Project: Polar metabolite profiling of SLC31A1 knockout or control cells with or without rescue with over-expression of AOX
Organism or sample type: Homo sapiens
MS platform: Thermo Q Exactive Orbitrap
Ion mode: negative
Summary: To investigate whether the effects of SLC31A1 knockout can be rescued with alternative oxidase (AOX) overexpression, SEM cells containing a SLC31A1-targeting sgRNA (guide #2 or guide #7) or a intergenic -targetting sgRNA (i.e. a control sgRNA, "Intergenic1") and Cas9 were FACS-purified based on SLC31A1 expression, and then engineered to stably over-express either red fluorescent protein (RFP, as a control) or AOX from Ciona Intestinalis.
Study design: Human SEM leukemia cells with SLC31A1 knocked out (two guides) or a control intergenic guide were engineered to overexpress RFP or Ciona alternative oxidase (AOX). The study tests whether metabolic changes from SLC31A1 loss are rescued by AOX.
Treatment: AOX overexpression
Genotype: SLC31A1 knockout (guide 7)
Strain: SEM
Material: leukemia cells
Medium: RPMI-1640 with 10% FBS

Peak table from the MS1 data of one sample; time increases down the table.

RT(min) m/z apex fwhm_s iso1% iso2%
9.84 114.056 8.9e4 13 - -
9.86 365.054 6.4e5 10 - -
9.86 420.072 4.6e5 13 - -
9.86 384.051 3.5e5 16 - -
9.87 83.014 1.2e6 30 - -
9.87 853.059 4.3e5 10 29 -
9.87 130.999 3.4e5 21 - -
9.87 177.041 3.3e5 12 - -
9.87 112.012 3.0e5 25 - -
9.87 318.095 2.6e5 12 7 -
9.87 100.012 1.7e5 22 - -
9.87 411.049 1.5e5 15 - -
9.87 331.031 1.4e5 13 15 -
9.87 158.925 1.3e5 13 - -
9.87 154.981 1.0e5 7 - -
9.87 190.949 9.2e4 13 - -
9.87 361.041 8.9e4 15 - -
9.87 200.974 8.3e4 7 - -
9.87 609.089 7.7e4 12 - -
9.87 261.026 7.7e4 6 - -
9.87 348.045 7.5e4 15 - -
9.87 461.025 7.4e4 12 - -
9.89 515.057 8.9e4 10 - -
9.89 123.999 1.6e6 21 - -
9.89 323.029 8.4e5 12 12 -
9.89 402.062 6.6e5 14 22 -
9.89 302.534 4.8e5 11 14 -
9.89 152.981 2.4e5 22 - -
9.89 118.023 2.2e5 12 - -
9.89 466.003 1.9e5 16 - -
9.89 142.015 1.6e5 64 - -
9.89 368.009 1.4e5 15 - -
9.89 313.045 1.4e5 9 - -
9.89 347.061 1.3e5 16 - -
9.89 230.067 1.3e5 15 - -
9.89 387.058 1.1e5 19 - -
9.89 541.084 1.0e5 11 21 -
9.89 157.087 9.0e4 13 - -
9.89 198.061 8.9e4 31 - -
9.89 147.020 8.8e4 7 - -
9.89 429.030 8.1e4 9 - -
9.89 454.572 7.4e4 12 - -
9.91 294.050 6.0e5 13 11 -
9.91 578.961 2.3e5 28 38 19
9.91 559.098 1.1e5 12 - -
9.91 321.066 1.1e5 21 - -
9.92 147.036 2.5e5 10 - -
9.92 249.026 1.6e5 16 - -
9.92 175.033 1.4e5 6 - -
9.92 423.115 1.3e5 18 - -
9.92 286.920 1.2e5 42 - -
9.92 227.202 1.1e5 15 - -
9.92 185.987 1.1e5 48 - -
9.92 512.090 8.1e4 15 - -
9.92 343.030 8.1e4 10 - -
9.92 142.051 7.8e4 6 - -
9.94 258.039 1.5e5 9 - -
9.94 140.983 9.6e4 12 - -
9.94 116.983 9.5e4 7 - -
9.97 231.051 1.5e6 9 11 -
9.97 377.035 1.0e5 10 - -
9.97 284.041 8.7e4 41 - -
9.97 138.986 8.0e4 36 - -
9.99 320.063 5.6e5 35 - -
9.99 112.988 5.1e5 4 - -
9.99 440.999 2.0e5 7 - -
9.99 613.144 1.8e5 9 21 -
9.99 120.999 1.3e5 18 - -
9.99 253.050 1.2e5 6 - -
9.99 479.085 1.2e5 24 - -
9.99 189.021 1.1e5 6 - -
9.99 163.051 9.5e4 7 - -
9.99 168.984 7.9e4 7 - -
10.01 406.032 5.2e5 9 - -
10.01 399.042 4.8e5 12 - -
10.01 656.027 1.2e5 18 23 -
10.01 421.025 8.8e4 11 - -
10.02 201.004 8.4e5 23 - -
10.02 424.043 6.5e5 14 - -
10.02 417.053 3.1e5 15 - -
10.02 118.999 3.0e5 17 - -
10.02 248.973 2.1e5 47 - -
10.02 197.977 1.8e5 10 - -
10.02 755.081 1.6e5 10 - -
10.02 163.017 1.6e5 8 - -
10.02 207.023 1.3e5 11 - -
10.02 181.062 1.1e5 13 - -
10.02 84.009 9.8e4 9 - -
10.02 233.011 9.8e4 6 - -
10.02 134.025 8.8e4 12 - -
10.02 102.020 8.6e4 9 - -
10.02 156.996 8.6e4 30 - -
10.02 528.085 7.9e4 12 - -
10.02 164.036 7.8e4 10 - -
10.04 634.048 3.4e5 12 22 -
10.04 72.993 2.7e5 10 - -
10.04 207.004 1.5e5 14 - -
10.04 189.041 8.7e4 6 - -
10.04 185.082 8.6e4 30 - -
10.04 193.062 7.4e4 12 - -
